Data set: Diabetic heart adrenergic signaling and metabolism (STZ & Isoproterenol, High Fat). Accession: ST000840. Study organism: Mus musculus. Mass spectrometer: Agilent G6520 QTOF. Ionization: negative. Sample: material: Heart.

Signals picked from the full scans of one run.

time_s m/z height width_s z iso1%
58 227.201 6.8e2 32 - -
59 196.907 8.7e2 6 - -
59 345.091 6.8e2 5 - -
60 271.098 1.3e3 13 - -
60 146.026 9.0e2 7 - -
60 407.161 6.3e2 6 - -
60 637.207 5.7e2 6 - -
61 1161.987 5.6e2 30 - -
62 94.926 6.7e2 66 - -
62 871.634 6.5e2 10 - -
62 288.911 5.7e2 50 - -
63 336.899 7.4e2 44 - -
64 257.925 1.0e3 7 - -
64 162.839 6.7e2 44 - -
65 176.898 1.1e3 33 - -
65 286.913 1.0e3 47 - -
65 367.247 5.9e2 6 - -
65 265.028 5.7e2 10 - -
66 329.292 6.3e2 8 - -
66 430.975 6.1e2 43 - -
67 196.905 7.9e2 6 - -
69 275.106 9.6e2 26 - -
69 177.043 8.2e2 36 - -
69 1010.009 7.6e2 25 - -
70 280.989 6.4e2 10 - -
71 208.072 1.3e3 39 - -
72 198.956 1.1e3 50 - -
72 193.056 7.6e2 12 - -
72 196.907 7.3e2 12 - -
72 291.094 6.4e2 12 - -
73 330.978 7.9e2 18 - -
73 724.494 6.9e2 8 - -
75 195.906 9.7e2 71 - -
75 234.999 7.6e2 13 - -
75 842.971 5.9e2 34 - -
76 230.987 8.3e2 24 - -
76 256.238 7.0e2 24 - -
76 407.160 6.6e2 11 - -
77 330.924 9.4e2 22 - -
77 325.186 6.5e2 27 - -
77 199.806 6.2e2 53 - -
78 233.000 1.3e3 19 - -
78 599.234 1.2e3 50 - -
78 613.900 7.2e2 35 - -
79 312.912 8.5e2 25 - -
79 281.247 6.7e2 16 - -
81 263.005 6.4e2 11 - -
81 329.288 6.0e2 15 - -
83 289.063 1.2e3 13 - -
83 111.001 7.7e2 17 - -
84 312.908 8.3e2 29 - -
85 691.974 6.7e2 12 - -
85 745.928 5.6e2 16 - -
86 389.308 6.3e2 51 - -
87 392.292 1.2e3 37 - -
89 284.267 7.5e2 28 - -
89 152.939 5.7e2 31 - -
92 406.159 1.2e3 52 - -
92 265.147 1.0e3 7 - -
92 465.130 9.1e2 12 - -
92 367.243 8.5e2 30 - -
93 601.532 5.7e2 15 - -
93 430.976 5.7e2 15 - -
94 208.071 1.2e3 5 - -
94 198.955 9.7e2 36 - -
94 600.235 8.0e2 13 - -
94 724.501 6.8e2 18 - -
94 466.130 6.5e2 10 - -
94 209.069 5.9e2 34 - -
94 193.058 5.7e2 25 - -
97 519.118 7.5e2 5 - -
97 715.355 6.8e2 4 - -
97 679.343 5.9e2 10 - -
97 731.354 5.7e2 13 - -
98 445.210 9.6e2 7 - -
98 177.042 9.3e2 19 - -
98 707.345 6.4e2 9 - -
99 607.379 1.1e3 9 - -
99 198.898 9.3e2 10 - -
99 516.272 8.6e2 16 - -
99 673.357 8.5e2 9 - -
99 404.139 7.3e2 6 - -
99 432.173 7.2e2 6 - -
99 238.886 7.0e2 15 - -
99 560.293 5.7e2 7 - -
99 343.109 5.6e2 8 - -
100 447.271 1.3e3 7 - -
100 431.177 1.1e3 6 - -
100 448.260 1.1e3 7 - -
100 663.353 1.1e3 5 - -
100 661.363 1.1e3 5 - -
100 208.073 1.1e3 8 - -
100 474.241 9.6e2 8 - -
100 291.102 9.6e2 13 - -
100 318.151 9.1e2 10 - -
100 253.024 8.8e2 10 - -
100 701.361 7.9e2 6 - -
100 210.933 7.8e2 18 - -
100 433.173 7.7e2 4 - -
100 138.944 7.5e2 9 - -
100 677.348 7.3e2 8 1 59
100 753.382 6.6e2 6 1 59
100 424.113 5.8e2 6 - -
100 709.357 5.8e2 5 - -
100 692.351 5.7e2 7 - -
101 458.220 1.1e3 6 - -
101 415.174 1.1e3 18 - -
101 422.114 1.0e3 7 - -
101 360.142 9.3e2 9 - -
101 530.285 8.8e2 10 - -
101 176.985 8.8e2 7 - -
101 528.262 7.8e2 11 - -
101 691.349 7.6e2 6 - -
101 333.108 7.3e2 5 - -
101 711.358 5.9e2 11 - -
101 574.305 5.7e2 7 - -
102 517.272 1.3e3 8 - -
102 332.103 1.2e3 6 - -
102 326.025 1.2e3 9 - -
102 288.071 1.0e3 9 - -
102 463.270 9.9e2 10 - -
102 603.965 9.3e2 13 - -
102 689.347 9.2e2 7 - -
102 288.908 8.6e2 15 - -
102 202.057 8.6e2 12 - -
102 330.096 8.4e2 8 - -
102 457.188 8.1e2 11 - -
102 404.235 7.9e2 9 - -
102 304.066 7.8e2 13 - -
102 499.265 7.6e2 11 - -
102 173.959 6.8e2 13 - -
102 664.330 6.8e2 7 - -
102 294.902 6.5e2 9 - -
102 390.250 6.2e2 10 - -
102 192.074 5.9e2 15 - -
102 220.066 5.7e2 9 - -
103 529.283 1.3e3 6 - -
103 581.361 1.1e3 17 - -
103 444.243 1.1e3 10 - -
103 228.933 1.1e3 14 - -
103 372.131 9.6e2 10 - -
103 484.239 8.1e2 6 - -
103 162.961 8.0e2 14 - -
103 263.008 7.5e2 15 - -
103 450.111 7.2e2 9 - -
103 198.894 7.1e2 9 - -
103 468.239 6.4e2 9 - -
103 548.273 6.1e2 9 - -
104 174.060 1.1e3 18 - -
104 828.990 9.2e2 50 - -
104 697.346 7.7e2 10 - -
104 459.300 7.6e2 6 - -
104 204.915 7.5e2 10 - -
104 196.904 7.4e2 21 - -
104 181.003 6.8e2 8 - -
104 255.825 6.2e2 12 - -
104 330.980 6.1e2 16 - -
104 155.947 5.8e2 13 - -
104 134.973 5.8e2 19 - -
105 639.323 9.3e2 12 - -
105 164.980 7.0e2 16 - -
105 477.277 6.1e2 10 - -
105 733.347 6.1e2 6 - -
106 557.253 1.0e3 4 - -
106 663.341 1.0e3 9 - -
106 701.350 7.9e2 7 - -
106 257.819 6.2e2 11 - -
107 162.840 1.2e3 26 - -
110 457.200 6.9e2 9 - -
111 587.285 9.1e2 9 - -
111 258.920 8.2e2 5 - -
111 765.349 8.1e2 22 - -
111 577.263 8.0e2 23 - -
111 132.869 7.1e2 20 - -
111 210.931 6.6e2 11 - -
112 246.938 1.2e3 9 - -
112 627.295 1.0e3 24 - -
112 675.338 9.5e2 11 - -
112 673.476 8.5e2 8 - -
112 423.184 8.0e2 4 - -
112 153.868 6.4e2 17 - -
113 485.214 1.1e3 7 - -
113 597.272 1.1e3 17 - -
113 659.307 1.1e3 15 - -
113 703.329 7.6e2 19 - -
113 709.345 7.5e2 14 - -
113 474.251 7.3e2 7 - -
113 771.371 7.3e2 25 - -
113 719.352 7.2e2 10 - -
113 448.258 5.9e2 10 - -
113 743.343 5.6e2 13 - -
114 613.281 1.3e3 28 - -
114 513.255 1.3e3 24 - -
114 416.268 1.2e3 30 - -
114 619.281 1.2e3 11 - -
114 505.254 1.2e3 9 - -
114 555.247 1.2e3 8 - -
114 575.251 1.1e3 10 - -
114 844.608 1.1e3 18 1 59
114 431.204 1.0e3 11 - -
114 870.621 9.2e2 17 - -
114 561.262 8.8e2 9 - -
114 595.283 8.7e2 10 - -
114 451.215 8.4e2 9 - -
114 411.175 7.9e2 7 - -
114 647.303 7.9e2 6 - -
114 681.338 7.7e2 24 - -
114 607.334 7.3e2 10 - -
114 669.322 7.3e2 21 - -
114 755.376 7.2e2 30 - -
114 747.352 6.7e2 15 - -
114 789.372 6.6e2 10 - -
114 749.356 6.4e2 10 - -
114 773.370 5.9e2 18 - -
114 763.348 5.8e2 9 - -
114 785.380 5.7e2 19 - -
115 655.318 1.3e3 24 - -
115 517.251 1.2e3 8 - -
115 583.274 1.2e3 19 - -
115 675.313 1.1e3 16 - -
115 567.279 1.1e3 20 - -
115 697.351 9.9e2 9 - -
115 629.284 9.9e2 15 - -
115 371.071 9.8e2 4 - -
115 727.355 8.7e2 31 - -
115 347.195 7.9e2 9 - -
115 653.311 7.5e2 11 - -
115 139.075 7.4e2 15 - -
115 693.332 7.4e2 17 - -
115 685.336 7.1e2 7 - -
115 667.323 7.1e2 15 - -
115 437.185 6.8e2 10 - -
115 97.066 6.5e2 12 - -
115 383.148 6.5e2 12 - -
115 791.368 6.2e2 10 - -
115 317.159 6.2e2 5 - -
116 573.243 1.3e3 28 - -
116 671.316 1.3e3 10 - -
116 509.254 1.2e3 8 - -
116 485.219 1.2e3 19 - -
116 731.335 1.1e3 27 - -
116 643.306 1.0e3 15 - -
116 481.212 1.0e3 14 - -
116 241.107 1.0e3 11 - -
116 589.291 9.7e2 12 - -
116 488.274 9.3e2 11 - -
116 693.973 8.6e2 38 - -
116 713.348 8.5e2 18 - -
116 679.334 8.4e2 8 - -
116 653.325 8.1e2 11 - -
116 429.331 8.0e2 9 - -
116 733.340 7.9e2 12 - -
116 605.303 7.5e2 14 - -
116 717.342 7.4e2 23 - -
116 432.242 6.8e2 11 - -
116 705.323 6.8e2 9 - -
116 735.351 6.7e2 13 - -
116 602.528 6.6e2 14 - -
116 377.190 5.9e2 7 - -
117 529.252 1.3e3 10 - -
117 553.258 1.2e3 12 - -
117 639.321 1.2e3 11 - -
117 477.241 1.1e3 9 - -
117 419.326 1.1e3 11 - -
117 663.331 9.8e2 7 - -
117 591.300 9.6e2 13 - -
117 523.248 9.5e2 14 - -
117 509.243 9.4e2 14 - -
117 699.342 9.2e2 10 - -
117 625.309 8.0e2 9 - -
117 651.310 7.6e2 22 - -
117 737.348 6.6e2 9 - -
117 269.247 6.3e2 12 - -
117 725.346 6.0e2 18 - -
117 396.285 6.0e2 5 - -
118 525.245 1.2e3 22 - -
118 657.304 1.2e3 16 - -
118 244.179 1.2e3 8 - -
118 357.933 1.1e3 15 - -
118 118.905 1.0e3 16 - -
118 549.282 1.0e3 6 - -
118 519.242 9.4e2 15 - -
118 129.092 9.4e2 13 - -
118 547.262 9.0e2 18 - -
118 224.159 8.6e2 14 - -
118 645.302 8.3e2 7 - -
118 680.544 7.8e2 8 - -
118 278.152 7.6e2 8 - -
118 469.947 7.3e2 7 - -
118 427.365 6.5e2 6 - -
118 803.375 5.6e2 13 - -
118 57.036 5.6e2 15 - -
119 227.195 1.3e3 5 - -
119 569.265 1.3e3 12 - -
119 691.311 1.2e3 20 - -
119 537.258 1.1e3 14 - -
119 467.217 9.8e2 10 - -
119 449.238 8.9e2 12 - -
119 665.327 8.4e2 8 - -
119 212.166 8.0e2 9 - -
119 185.082 6.9e2 14 - -
119 113.023 6.8e2 10 - -
119 787.372 6.4e2 8 - -
120 155.072 1.2e3 17 - -
120 431.218 1.2e3 9 - -
120 565.283 1.1e3 12 - -
120 537.247 1.1e3 14 - -
120 427.173 1.0e3 12 - -
120 715.338 9.6e2 24 - -
120 633.286 9.5e2 14 - -
120 689.313 8.8e2 12 - -
120 749.347 8.7e2 9 - -
120 385.183 8.1e2 13 - -
120 607.322 7.6e2 8 - -
120 438.286 7.1e2 13 - -
120 757.370 7.0e2 11 - -
120 739.366 6.9e2 10 - -
120 805.376 6.6e2 25 - -
120 383.294 5.7e2 8 - -
121 675.302 1.3e3 18 - -
121 491.254 1.2e3 18 - -
121 373.187 1.2e3 11 - -
121 729.351 9.9e2 31 1 51
121 353.326 8.4e2 12 - -
121 618.271 7.7e2 10 - -
121 125.097 7.7e2 12 - -
121 369.319 7.5e2 6 - -
122 334.311 1.3e3 14 - -
122 367.339 1.2e3 14 - -
122 382.297 1.1e3 16 - -
122 429.339 1.0e3 8 - -
122 439.185 1.0e3 6 - -
122 687.315 9.0e2 26 - -
122 391.195 7.5e2 8 - -
122 649.314 7.3e2 8 - -
122 444.237 6.4e2 7 - -
122 372.071 6.3e2 12 - -
122 673.471 5.8e2 4 - -
123 403.191 8.9e2 8 - -
123 271.109 8.3e2 9 - -
123 735.366 7.7e2 17 - -
123 111.046 7.2e2 12 - -
124 244.183 1.2e3 14 - -
124 438.281 7.7e2 12 - -
124 705.991 7.4e2 16 - -
124 254.178 5.9e2 13 - -
125 479.187 1.2e3 11 - -
125 419.182 1.0e3 10 - -
125 332.274 9.0e2 9 - -
125 539.242 8.8e2 10 - -
126 285.270 1.3e3 19 - -
126 281.248 1.1e3 23 - -
126 595.292 8.2e2 6 - -
126 90.986 7.9e2 16 - -
126 495.235 6.8e2 11 - -
126 169.088 6.4e2 6 - -
127 149.009 1.0e3 19 - -
127 225.025 8.8e2 10 - -
127 617.478 8.5e2 4 - -
127 240.060 8.4e2 6 - -
128 94.926 1.2e3 12 - -
128 483.206 1.1e3 11 - -
128 870.622 1.1e3 7 - -
128 168.964 9.7e2 12 - -
128 76.971 9.4e2 23 - -
128 519.220 7.8e2 7 - -
128 829.288 6.7e2 13 - -
128 155.946 6.6e2 9 - -
128 452.274 6.5e2 9 - -
129 278.153 1.3e3 13 - -
129 960.717 1.3e3 7 - -
129 249.039 9.6e2 4 - -
129 784.626 8.5e2 23 - -
129 128.034 6.8e2 12 - -
129 886.617 6.7e2 4 - -
129 647.293 6.4e2 6 - -
129 388.300 5.6e2 8 - -
130 485.210 1.3e3 18 - -
130 499.204 1.1e3 10 - -
130 908.687 1.1e3 8 - -
130 1164.263 1.1e3 9 - -
130 313.088 9.9e2 9 - -
130 423.167 6.5e2 9 - -
130 786.639 6.0e2 7 - -
130 263.005 5.7e2 8 - -
130 787.624 5.6e2 6 - -
131 691.305 1.2e3 10 - -
131 1089.242 1.2e3 12 - -
131 821.642 9.0e2 13 1 61
131 705.576 8.7e2 12 1 61
131 633.294 7.8e2 10 - -
131 903.428 7.1e2 8 - -
131 797.546 6.8e2 8 - -
131 871.637 6.3e2 11 - -
131 571.250 6.1e2 7 - -
132 654.462 1.1e3 14 - -
132 415.173 1.1e3 11 - -
132 661.337 9.7e2 25 - -
132 961.727 9.6e2 11 - -
132 749.363 8.5e2 8 - -
